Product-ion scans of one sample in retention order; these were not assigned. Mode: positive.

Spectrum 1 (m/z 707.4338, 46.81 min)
peakList:
  690.8958: 1000
  184.0495: 987
  690.1238: 632
  665.6465: 557
  558.6821: 419
  185.1867: 323
  519.4622: 308
  645.6206: 273
  647.4642: 267
  609.5685: 239
  388.2425: 215
  526.4838: 206
  574.7123: 174
  591.3392: 174
  648.3512: 166
  225.1788: 163
  671.7115: 148
  626.7039: 144

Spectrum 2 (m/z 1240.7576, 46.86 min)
peakList:
  949.5447: 1000
  627.5444: 612
  1192.0781: 240
  1182.7812: 231
  687.5430: 196
  950.2794: 191
  980.5308: 190
  1208.7316: 188
  1222.6104: 179
  595.8061: 165
  1197.6798: 150
  1058.9867: 146
  940.4595: 145
  1128.8794: 138
  821.6262: 137
  720.7712: 124
  1152.6698: 104
  628.7720: 99

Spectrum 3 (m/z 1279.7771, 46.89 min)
peakList:
  1261.8402: 1000
  1233.8359: 971
  1104.9156: 894
  1221.0948: 652
  583.2939: 592
  1247.4502: 563
  1250.9537: 518
  1251.6218: 399
  829.2308: 371
  482.5392: 319
  1266.9122: 319
  1262.9875: 291
  1047.8184: 181
  1179.8281: 160
  330.0958: 96
  537.0430: 93

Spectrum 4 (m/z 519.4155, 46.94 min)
peakList:
  504.3123: 1000
  212.0750: 709
  495.3675: 650
  502.3540: 550
  505.3181: 544
  403.2956: 533
  459.5026: 458
  457.0480: 423
  501.3777: 406
  281.1812: 323
  217.0469: 273
  449.5197: 252
  187.1836: 136
  229.1835: 115
  181.1829: 96

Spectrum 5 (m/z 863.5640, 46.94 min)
peakList:
  846.2643: 1000
  574.4509: 623
  442.2638: 550
  826.6567: 526
  701.3982: 488
  765.9342: 276
  708.0354: 237
  804.3398: 190

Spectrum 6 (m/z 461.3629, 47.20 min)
peakList:
  289.1036: 1000
  303.1037: 991
  155.1612: 477
  141.0648: 458
  321.2361: 193
  307.1363: 190
  99.0401: 145
  149.0662: 112

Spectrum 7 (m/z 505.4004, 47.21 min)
peakList:
  487.4453: 1000
  496.8289: 341
  445.3411: 285
  488.3065: 218
  448.0920: 157
  420.4307: 147
  441.3817: 139
  429.4163: 131
  341.3556: 112
  301.2217: 109
  335.3594: 105
  469.3337: 100
  379.3643: 95
  455.3244: 95
  387.1402: 91
  446.7094: 81
  315.0943: 80
  326.2026: 80

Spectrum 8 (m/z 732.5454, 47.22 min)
peakList:
  184.0163: 1000
  185.1224: 284
  715.6331: 87
  716.5199: 52
  673.9099: 52
  186.0311: 51

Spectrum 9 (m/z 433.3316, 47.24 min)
peakList:
  98.9843: 1000
  210.9499: 243
  208.9528: 183
  149.0229: 42

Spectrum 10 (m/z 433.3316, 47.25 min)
peakList:
  320.9312: 1000
  322.9121: 695
  319.0638: 111
  210.9908: 100
  322.0886: 87
  208.9782: 63

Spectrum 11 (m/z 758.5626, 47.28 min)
peakList:
  183.9908: 1000
  185.0093: 225
  699.5734: 185
  186.0742: 74
  503.2133: 42
  740.6232: 40

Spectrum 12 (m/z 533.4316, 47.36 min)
peakList:
  515.4356: 1000
  459.5399: 300
  376.4124: 269
  523.9875: 244
  445.6850: 215
  476.6899: 211
  385.2755: 209
  472.6909: 187
  231.2149: 163
  510.1182: 160
  461.2833: 160
  433.2782: 157
  473.8765: 154
  311.2015: 151
  266.1010: 133
  492.1228: 132
  271.2702: 129
  444.9685: 127

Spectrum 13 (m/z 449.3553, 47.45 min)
peakList:
  291.1929: 1000
  290.1485: 947
  141.1797: 607
  431.4258: 484
  142.1182: 443
  289.2498: 392
  309.2335: 287
  308.2401: 174
  432.2346: 161
  389.3362: 141
  433.2044: 129
  143.1393: 100
  149.0987: 94
  413.4915: 82
  430.7265: 62
  291.8535: 61
  392.3195: 53
  100.0565: 44

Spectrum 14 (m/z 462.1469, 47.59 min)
peakList:
  360.0289: 1000
  342.0189: 611
  359.0285: 336
  430.0876: 290
  341.0156: 267
  149.0448: 206
  190.9905: 56
  273.1469: 56
  410.1804: 55
  419.1978: 53
  249.0752: 53
  378.2296: 52
  302.3283: 51
  281.6916: 49
  169.8026: 48
  233.0340: 47

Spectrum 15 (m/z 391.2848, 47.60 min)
peakList:
  335.1775: 1000
  149.0455: 868
  348.3706: 666
  163.0598: 661
  261.2112: 522
  177.2240: 487
  137.1250: 366
  259.2853: 365
  363.1429: 301
  172.0696: 276
  193.1544: 235
  274.9672: 219
  167.0214: 185
  376.8652: 152
  123.1395: 92

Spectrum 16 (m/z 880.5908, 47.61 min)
peakList:
  184.0729: 1000
  793.4741: 287
  509.2040: 229
  465.2337: 153
  146.9816: 94
  124.9994: 78
  286.9901: 65
  104.1072: 59
  305.9778: 54
  124.9378: 53
  307.9801: 49

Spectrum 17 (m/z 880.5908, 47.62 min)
peakList:
  793.4664: 1000
  862.7202: 232
  821.6500: 226
  820.5585: 131
  778.7733: 115
  779.7786: 83
  822.7018: 71
  803.5425: 66
  863.6259: 63
  824.3137: 58
  794.5576: 55
  626.4603: 55
  837.3955: 54
  184.1798: 49
  861.9579: 44

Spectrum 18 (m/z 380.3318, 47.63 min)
peakList:
  364.2147: 1000
  274.1660: 466
  362.3665: 389
  307.3046: 378
  321.2604: 357
  339.0971: 340
  175.2267: 326
  363.3707: 320
  298.3341: 252
  181.1300: 236
  109.0962: 233
  324.2748: 224
  148.1888: 171
  123.0790: 170
  188.1007: 166
  231.1784: 149
  278.1047: 142
  203.1703: 137

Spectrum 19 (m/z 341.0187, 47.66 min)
peakList:
  341.0178: 1000
  324.9865: 357

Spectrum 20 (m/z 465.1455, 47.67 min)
peakList:
  362.0263: 1000
  344.0150: 783
  361.0256: 386
  432.0868: 364
  343.0153: 312
  360.0271: 241
  342.0176: 148
  149.0448: 137
  150.0438: 81
  341.0016: 78
  176.9346: 59
  344.2723: 58
  257.9749: 56
  348.3203: 56
  129.8862: 50
  116.0317: 46

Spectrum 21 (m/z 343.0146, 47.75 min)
peakList:
  327.0225: 1000
  326.2891: 234
  328.0887: 220
  269.1162: 123
  297.1778: 87
  301.1780: 68
  243.1497: 66
  285.2623: 62
  110.1053: 61
  219.2172: 61
  144.9998: 45
  273.0938: 42

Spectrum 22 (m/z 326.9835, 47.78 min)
peakList:
  326.9841: 1000
  98.9840: 8
  310.9640: 7
  311.9583: 6

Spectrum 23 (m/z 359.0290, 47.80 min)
peakList:
  341.2480: 1000
  340.2918: 464
  342.2684: 358
  303.1242: 344
  328.1854: 329
  199.0168: 293
  312.9059: 189
  138.1099: 181
  217.1643: 170
  149.0945: 165
  185.2199: 154
  203.2351: 152
  205.1667: 147
  239.2678: 140
  180.9259: 138
  201.1553: 124
  255.2581: 103
  300.1696: 97

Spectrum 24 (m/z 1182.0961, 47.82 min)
peakList:
  1164.6434: 1000
  1034.1233: 294
  1122.8755: 256
  1121.6178: 244
  802.7578: 210
  805.3494: 181
  982.5437: 174
  1146.6837: 171
  577.9283: 158
  673.1816: 154
  630.5760: 140
  1043.4620: 135
  786.9559: 135
  701.1109: 124
  887.6382: 123
  1148.7280: 121
  1030.6481: 111
  794.6270: 96

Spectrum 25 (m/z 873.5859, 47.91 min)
peakList:
  283.0187: 1000
  222.0136: 308
  591.5336: 239
  184.0732: 195
  674.5179: 76
  120.9665: 48
  264.2669: 46

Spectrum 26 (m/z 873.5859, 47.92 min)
peakList:
  283.0008: 1000
  613.5768: 748
  591.5908: 304
  674.5903: 235
  772.5304: 180
  222.0096: 132
  855.7196: 130
  652.6031: 92
  631.6571: 70
  829.5996: 59
  658.1686: 50
  603.6585: 40

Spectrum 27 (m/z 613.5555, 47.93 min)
peakList:
  373.4127: 1000
  263.2270: 809
  225.2794: 750
  297.3335: 591
  177.1286: 570
  245.2636: 548
  233.2389: 511
  595.5713: 505
  523.6417: 492
  219.1231: 415
  271.2439: 400
  265.3011: 385
  327.3761: 381
  539.3988: 361
  337.2146: 325
  155.1155: 321
  387.1259: 310
  447.3619: 303

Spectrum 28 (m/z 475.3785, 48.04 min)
peakList:
  289.1177: 1000
  317.2165: 635
  303.1725: 431
  141.0922: 415
  155.0648: 393
  307.2007: 363
  169.1022: 344
  321.2711: 254
  335.3058: 251
  457.5441: 234
  85.0319: 123
  148.9539: 79
  83.0792: 71
  458.2878: 61
  277.2605: 58
  315.9868: 53
  466.9790: 47
  301.2855: 41

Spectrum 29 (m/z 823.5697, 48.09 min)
peakList:
  184.0729: 1000
  195.0024: 506
  459.2511: 108
  651.5139: 90
  485.2705: 81
  185.0771: 76
  589.2466: 62
  281.0126: 61
  248.8234: 60
  143.9264: 56
  671.1437: 55
  441.2280: 55
  124.0752: 53
  454.4633: 52
  246.7190: 52
  704.9172: 51
  820.0341: 51
  431.0299: 49

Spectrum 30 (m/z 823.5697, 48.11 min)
peakList:
  805.8522: 1000
  705.5364: 484
  806.4630: 476
  764.5500: 451
  599.5093: 419
  521.5864: 411
  725.5082: 382
  752.2858: 367
  785.2148: 345
  791.2577: 337
  654.6582: 295
  693.8087: 287
  551.3617: 172
  543.2039: 170
  804.2571: 162
  680.3140: 155
  765.7485: 125
  811.5822: 99

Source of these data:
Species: Homo sapiens
Acquired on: LTQ Orbitrap Velos
Run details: time: 7 h; treatment: pandemic H1N1 influenza virus (Cal04); extract: MPLEx chloroform/methanol, organic phase (lipids); method: lipidomics LC-MS/MS, positive mode, C18 column, LTQ Orbitrap Velos; strain: Calu-3; material: cultured lung cells, lipid extract
Title: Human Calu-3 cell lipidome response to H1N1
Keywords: omics, lipidomics, H7N9
